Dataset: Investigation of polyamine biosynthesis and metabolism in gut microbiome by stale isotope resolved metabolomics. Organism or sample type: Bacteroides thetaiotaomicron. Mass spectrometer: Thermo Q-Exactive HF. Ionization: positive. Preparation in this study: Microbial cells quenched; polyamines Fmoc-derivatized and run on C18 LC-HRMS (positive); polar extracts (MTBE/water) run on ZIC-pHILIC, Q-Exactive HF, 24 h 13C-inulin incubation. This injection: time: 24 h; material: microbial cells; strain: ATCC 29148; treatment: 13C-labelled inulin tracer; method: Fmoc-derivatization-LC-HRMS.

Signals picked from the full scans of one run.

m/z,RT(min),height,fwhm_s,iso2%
457.3682,11.62,1.5e6,4,-
440.4097,11.62,1.2e6,4,-
719.3115,11.62,1.2e6,4,-
541.4289,11.62,9.6e5,2,-
325.1910,11.62,9.0e5,3,-
128.1184,11.63,7.8e5,5,-
283.2632,11.64,1.7e6,12,-
205.1952,11.64,1.6e6,8,-
324.3261,11.64,1.5e6,11,-
425.1745,11.64,1.3e6,7,-
385.2964,11.64,1.1e6,40,-
556.5301,11.65,2.3e6,14,-
433.1614,11.65,1.4e6,5,-
85.0766,11.66,4.0e6,5,-
83.0610,11.66,3.1e6,2,-
211.0754,11.66,1.4e6,6,-
336.3260,11.66,8.8e5,12,-
254.0811,11.66,8.0e5,6,-
355.1651,11.68,7.9e5,14,-
382.3314,11.69,1.3e6,12,-
533.2814,11.70,3.9e6,12,-
540.4263,11.70,3.9e6,3,-
818.8366,11.70,3.2e6,14,-
409.0847,11.70,1.6e6,17,-
440.4092,11.70,1.3e6,3,-
338.3418,11.70,1.3e6,4,-
468.4416,11.70,1.2e6,3,-
533.1812,11.70,1.1e6,5,-
359.3710,11.70,1.0e6,2,-
561.2041,11.70,1.0e6,17,-
85.0766,11.71,5.5e6,2,-
83.0610,11.71,3.4e6,2,-
304.8723,11.71,1.6e6,3,-
548.2625,11.71,1.0e6,2,-
810.8477,11.71,9.3e5,12,-
590.3001,11.71,9.1e5,4,-
286.0988,11.72,5.8e6,17,-
118.0865,11.72,2.3e6,28,-
578.3013,11.73,2.1e6,8,-
114.0917,11.73,2.1e6,83,-
133.3079,11.73,1.8e6,15,-
133.3112,11.73,1.6e6,15,-
536.8265,11.73,1.2e6,11,-
529.6956,11.73,1.2e6,11,-
843.5479,11.73,1.1e6,11,-
552.2175,11.74,1.7e6,14,-
99.5127,11.74,1.5e6,15,-
576.2861,11.74,5.9e6,4,-
512.5036,11.74,5.1e6,12,9
617.3112,11.74,1.9e6,4,-
228.2323,11.75,1.8e6,14,-
122.0714,11.76,9.6e5,12,-
339.1610,11.77,1.4e6,16,-
533.3181,11.77,9.4e5,14,-
551.2732,11.78,3.0e6,17,-
818.3350,11.78,2.5e6,15,-
826.3209,11.78,1.8e6,13,-
533.1814,11.78,1.4e6,8,-
98.5125,11.79,5.9e6,5,-
560.2037,11.79,1.8e6,15,-
294.0849,11.79,1.6e6,17,-
552.7193,11.80,1.2e6,14,-
423.3621,11.81,1.0e6,9,-
128.1184,11.82,9.8e5,8,-
411.0847,11.82,9.6e5,17,-
83.0610,11.83,3.5e6,8,-
110.0716,11.83,2.4e6,6,-
101.0714,11.83,1.4e6,4,-
87.0922,11.83,1.3e6,5,-
126.1028,11.83,1.1e6,4,-
455.3523,11.83,1.0e6,10,-
112.0873,11.83,9.3e5,4,-
121.0650,11.86,6.1e6,3,-
111.0920,11.86,1.6e6,8,-
153.1135,11.86,8.3e5,6,-
172.1333,11.87,1.5e6,8,-
719.5863,11.87,1.3e6,10,-
135.0805,11.87,8.1e5,7,-
229.1411,11.87,7.8e5,11,-
182.0813,11.88,3.0e6,7,-
170.1176,11.88,2.9e6,8,-
360.1594,11.88,2.0e6,7,-
338.3416,11.88,1.7e6,7,-
121.0650,11.89,6.5e6,5,-
554.4414,11.89,4.4e6,10,8
153.0911,11.89,9.9e5,7,-
352.3394,11.90,3.4e6,8,-
663.4527,11.90,1.3e6,6,-
304.8692,11.90,9.3e5,3,-
129.1023,11.91,4.2e6,2,-
328.2635,11.91,2.8e6,5,-
299.2581,11.91,2.3e6,7,-
457.3678,11.92,9.1e5,5,-
85.0766,11.93,3.2e6,5,-
281.2474,11.93,8.3e5,7,-
124.0871,11.94,2.7e6,2,-
234.1277,11.94,2.4e6,7,-
98.5125,11.94,5.4e6,10,-
564.2856,11.98,4.6e6,42,-
86.0970,11.98,1.8e6,4,-
293.1067,11.98,3.2e6,14,-
136.8151,11.98,1.8e6,25,-
839.3587,11.98,1.3e6,16,-
543.5684,11.98,1.1e6,6,-
550.9856,11.98,1.0e6,8,-
610.2367,11.98,9.1e5,11,-
177.0700,11.98,8.6e5,13,-
112.0760,11.99,2.7e6,24,-
136.8117,11.99,1.9e6,25,-
574.2202,11.99,1.5e6,15,-
858.5665,11.99,8.0e5,22,-
575.7207,11.99,8.0e5,10,-
591.3050,12.00,3.1e6,5,-
847.8461,12.00,1.6e6,18,-
566.2318,12.00,1.2e6,5,-
547.9867,12.00,7.4e5,8,-
545.2431,12.04,1.0e6,7,-
590.3015,12.05,7.8e6,5,-
547.3084,12.05,5.2e6,24,-
631.3277,12.05,5.1e6,4,17
547.2974,12.05,5.0e6,8,-
173.0922,12.05,5.0e6,24,-
86.0970,12.05,2.8e6,5,-
547.3226,12.05,2.5e6,18,-
604.3169,12.05,2.0e6,5,-
423.0996,12.05,1.7e6,15,-
649.3391,12.05,1.4e6,13,-
840.3611,12.05,1.0e6,13,-
677.3314,12.05,9.6e5,4,-
575.2191,12.05,8.9e5,8,-
301.0927,12.06,1.8e6,15,-
108.5178,12.06,9.3e5,10,-
111.0205,12.08,2.9e6,15,-
172.1332,12.08,1.6e6,10,-
450.4303,12.08,1.6e6,10,-
188.1281,12.08,8.9e5,8,-
147.1128,12.08,7.5e5,14,-
592.3166,12.08,4.2e6,11,-
81.0453,12.08,9.0e5,5,-
849.3463,12.08,7.4e5,16,-
85.0766,12.10,5.5e6,2,-
87.0922,12.10,1.6e6,11,-
358.9798,12.10,1.6e6,8,61
97.0765,12.10,1.4e6,10,-
857.5647,12.10,1.3e6,19,-
128.1184,12.10,1.2e6,10,-
140.0819,12.10,8.3e5,11,-
847.3453,12.11,1.6e6,18,-
304.8682,12.12,1.2e6,7,-
848.3459,12.13,2.0e6,18,-
547.2193,12.14,3.1e6,13,-
86.0970,12.14,2.5e6,4,-
547.1802,12.14,9.9e5,6,-
443.3792,12.15,3.9e6,10,-
130.1592,12.15,3.3e6,76,-
586.2178,12.15,2.7e6,18,-
526.5192,12.15,2.1e6,10,-
405.3515,12.15,1.5e6,11,-
217.1952,12.15,1.0e6,9,-
310.7084,12.15,1.0e6,7,-
177.1638,12.15,8.0e5,9,-
207.1745,12.16,1.1e6,10,-
383.3310,12.17,1.4e6,10,-
99.0558,12.17,9.4e5,7,-
85.0766,12.18,6.8e6,3,-
585.2149,12.18,6.8e6,20,-
83.0610,12.18,4.9e6,4,-
123.0793,12.18,2.1e6,6,-
219.1744,12.18,1.3e6,10,-
848.8463,12.18,1.2e6,15,-
221.1902,12.18,1.1e6,10,-
113.0713,12.18,1.0e6,5,-
482.3987,12.18,8.3e5,10,-
388.1410,12.18,8.0e5,9,-
189.1638,12.18,7.8e5,9,-
247.2057,12.19,8.5e5,10,-
203.1796,12.20,1.2e6,10,-
387.1380,12.21,2.3e6,9,-
233.1901,12.21,7.4e5,13,-
278.2479,12.22,2.8e6,12,-
86.0970,12.22,1.6e6,15,-
85.0766,12.24,4.1e6,4,-
449.3413,12.27,2.3e6,19,-
281.2480,12.27,9.5e5,27,-
456.1676,12.27,8.6e5,9,-
467.3525,12.27,7.9e5,21,-
98.5125,12.28,3.8e6,4,-
448.2905,12.29,2.8e6,11,-
129.0184,12.29,1.2e6,7,-
547.1944,12.29,1.0e6,12,-
361.2221,12.30,7.1e6,9,-
273.0969,12.30,4.2e6,9,-
259.1541,12.30,2.2e6,9,-
217.0344,12.30,1.9e6,8,-
139.0027,12.30,1.7e6,9,-
185.0810,12.30,1.6e6,9,-
213.0758,12.30,1.6e6,9,-
157.0133,12.30,1.3e6,9,-
111.0080,12.30,1.1e6,10,-
179.0814,12.30,9.7e5,12,-
